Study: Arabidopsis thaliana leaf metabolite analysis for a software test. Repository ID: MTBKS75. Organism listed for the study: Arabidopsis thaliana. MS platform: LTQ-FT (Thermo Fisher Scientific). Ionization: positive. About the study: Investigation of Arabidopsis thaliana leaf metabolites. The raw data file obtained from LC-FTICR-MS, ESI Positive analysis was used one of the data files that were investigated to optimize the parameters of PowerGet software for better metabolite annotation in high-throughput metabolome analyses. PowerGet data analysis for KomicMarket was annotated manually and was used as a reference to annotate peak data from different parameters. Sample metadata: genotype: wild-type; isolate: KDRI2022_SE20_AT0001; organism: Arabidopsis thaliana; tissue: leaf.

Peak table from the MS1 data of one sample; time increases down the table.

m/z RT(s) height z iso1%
378.038 10 1.7e5 - -
235.182 10 1.6e5 1 22
376.038 32 3.5e5 1 15
235.181 32 3.2e5 1 18
609.271 32 2.4e5 1 29
308.001 32 2.3e5 - -
309.998 32 1.9e5 1 19
811.418 32 1.9e5 - -
376.035 32 1.1e5 1 20
810.398 32 1.1e5 1 35
376.041 37 1.4e5 - -
378.038 37 1.3e5 - -
235.182 37 1.1e5 - -
609.282 45 8.6e5 1 30
810.417 45 4.3e5 2 80
376.039 45 4.2e5 1 4
235.181 45 3.7e5 1 17
308.001 45 2.7e5 1 14
376.035 45 1.2e5 1 15
376.041 56 2.2e5 1 13
235.181 56 2.0e5 - -
376.038 59 4.0e5 1 7
235.181 59 3.4e5 1 18
308.001 59 2.5e5 1 12
609.287 68 3.1e5 - -
235.182 68 1.2e5 - -
376.041 68 1.1e5 - -
810.422 80 5.7e5 2 88
378.038 80 3.3e5 - -
376.041 80 2.8e5 1 17
235.181 80 2.4e5 - -
308.003 80 1.8e5 1 12
609.281 89 8.2e5 1 28
810.416 89 5.3e5 2 83
376.039 89 4.1e5 1 17
235.181 89 3.0e5 - -
308.001 89 2.4e5 1 12
609.271 89 2.0e5 1 28
380.033 89 1.1e5 1 16
235.181 104 1.5e5 - -
235.181 112 1.4e5 - -
376.038 135 4.4e5 1 16
308.001 135 2.8e5 1 12
380.032 135 1.1e5 - -
609.284 140 1.8e6 1 29
810.421 140 1.0e6 2 91
376.040 140 6.9e5 - -
378.037 140 6.7e5 - -
235.181 140 4.3e5 1 16
308.002 140 4.2e5 - -
609.273 140 3.9e5 1 21
309.999 140 3.7e5 1 12
810.401 140 2.2e5 2 81
609.282 152 9.8e5 1 31
810.416 152 7.1e5 2 85
376.039 152 4.7e5 1 16
235.181 152 3.6e5 1 17
308.001 152 2.9e5 - -
309.998 152 2.3e5 1 14
609.271 152 2.3e5 1 27
810.900 152 1.2e5 - -
376.035 152 1.2e5 1 15
380.033 152 1.1e5 - -
1123.681 152 1.1e5 1 68
609.289 162 3.0e5 1 32
378.038 162 1.3e5 1 16
810.430 162 1.1e5 1 42
376.041 164 1.2e5 - -
235.181 172 1.5e5 - -
235.180 178 2.1e5 1 19
308.001 185 1.1e5 1 14
376.038 186 2.1e5 1 15
235.181 186 1.9e5 - -
810.415 186 1.9e5 2 85
610.284 186 1.1e5 1 18
609.289 200 3.0e5 1 35
235.182 200 1.4e5 1 25
810.433 200 1.2e5 - -
235.181 205 1.7e5 1 20
609.281 242 9.4e5 1 28
810.415 242 5.4e5 2 92
376.038 242 4.3e5 1 16
235.181 242 3.6e5 1 20
308.001 242 2.9e5 1 13
609.271 242 2.5e5 1 25
810.397 242 1.1e5 2 97
609.288 249 3.3e5 - -
378.038 249 1.4e5 - -
376.041 249 1.2e5 1 12
376.040 264 1.5e5 - -
609.290 270 3.1e5 1 36
235.182 270 1.4e5 - -
378.039 270 1.2e5 1 18
810.435 270 1.1e5 2 89
609.282 272 4.7e5 - -
810.417 272 2.3e5 2 95
378.036 272 2.0e5 1 11
609.271 272 1.5e5 1 27
308.001 272 1.5e5 1 14
235.181 274 2.5e5 1 13
376.038 274 1.9e5 - -
376.041 280 1.1e5 - -
609.282 290 8.2e5 1 30
810.416 290 5.6e5 2 78
376.038 290 4.0e5 1 17
235.181 290 3.0e5 1 21
308.001 290 2.3e5 1 14
810.398 290 1.0e5 2 86
213.018 308 3.4e5 - -
197.041 308 1.5e5 - -
208.039 310 2.7e5 - -
280.993 312 4.0e5 - -
265.016 312 2.0e5 - -
192.062 314 3.9e5 - -
296.971 314 2.7e5 - -
426.929 314 1.1e5 - -
213.018 315 6.5e5 - -
197.041 315 4.9e5 - -
192.062 319 3.2e5 - -
213.018 321 5.7e5 - -
213.018 330 6.9e5 - -
167.013 330 1.2e5 - -
265.016 334 2.3e5 - -
151.035 334 1.2e5 - -
280.993 336 7.2e5 - -
208.039 336 4.3e5 - -
192.062 336 3.5e5 1 22
197.041 336 3.5e5 - -
280.988 336 1.3e5 - -
282.991 336 1.1e5 - -
296.971 338 4.9e5 - -
426.928 338 1.5e5 - -
240.866 350 4.1e5 - -
341.818 350 3.9e5 - -
442.769 350 3.2e5 - -
543.721 350 2.3e5 - -
644.673 350 2.2e5 - -
745.624 350 1.8e5 - -
646.670 350 1.3e5 - -
343.816 350 1.3e5 - -
545.719 350 1.1e5 - -
444.768 350 1.0e5 - -
522.203 372 1.8e5 1 17
652.230 372 1.4e5 - -
360.150 378 2.3e5 1 16
702.266 378 2.2e5 1 24
664.117 405 1.3e5 - -
308.091 409 5.0e5 - -
455.082 409 2.5e5 - -
378.035 497 1.1e5 - -
378.035 521 1.1e5 - -
235.180 593 1.3e5 1 19
378.035 598 1.8e5 1 14
308.091 600 5.0e5 - -
226.071 812 1.3e5 1 10
311.142 857 1.5e5 1 14
166.086 858 1.2e5 1 17
163.090 866 1.2e5 - -
240.050 879 2.6e5 1 12
235.181 888 1.1e5 - -
235.181 917 1.1e5 1 21
235.181 970 1.2e5 - -
466.095 976 2.3e5 1 15
483.122 979 2.7e5 1 16
205.097 986 1.7e5 1 14
277.166 997 6.2e5 1 13
466.095 999 2.8e5 1 16
483.122 999 2.7e5 1 19
235.181 1003 1.4e5 - -
384.187 1014 1.1e5 1 9
235.181 1052 1.0e5 - -
277.166 1054 4.5e5 1 15
700.281 1067 1.3e5 1 34
235.181 1070 1.5e5 - -
741.224 1072 9.7e5 1 35
741.209 1072 1.8e5 1 34
763.206 1072 1.2e5 1 29
496.106 1079 4.6e5 1 19
513.132 1079 1.6e5 1 17
399.122 1079 1.4e5 - -
496.099 1079 1.3e5 1 14
518.088 1079 1.1e5 - -
556.239 1079 1.0e5 1 24
355.179 1081 1.1e5 - -
487.192 1087 5.3e5 1 19
470.166 1087 1.9e5 - -
487.186 1087 1.3e5 1 20
492.148 1087 1.1e5 - -
404.155 1097 1.3e5 1 22
404.228 1099 1.7e5 1 18
404.228 1116 1.1e6 1 20
387.202 1116 5.0e5 1 20
790.423 1116 3.8e5 1 44
404.224 1116 2.9e5 1 17
409.184 1116 2.5e5 1 20
795.378 1116 1.6e5 - -
773.396 1116 1.2e5 - -
387.198 1116 1.1e5 1 14
398.202 1140 1.0e5 - -
235.181 1157 1.5e5 1 20
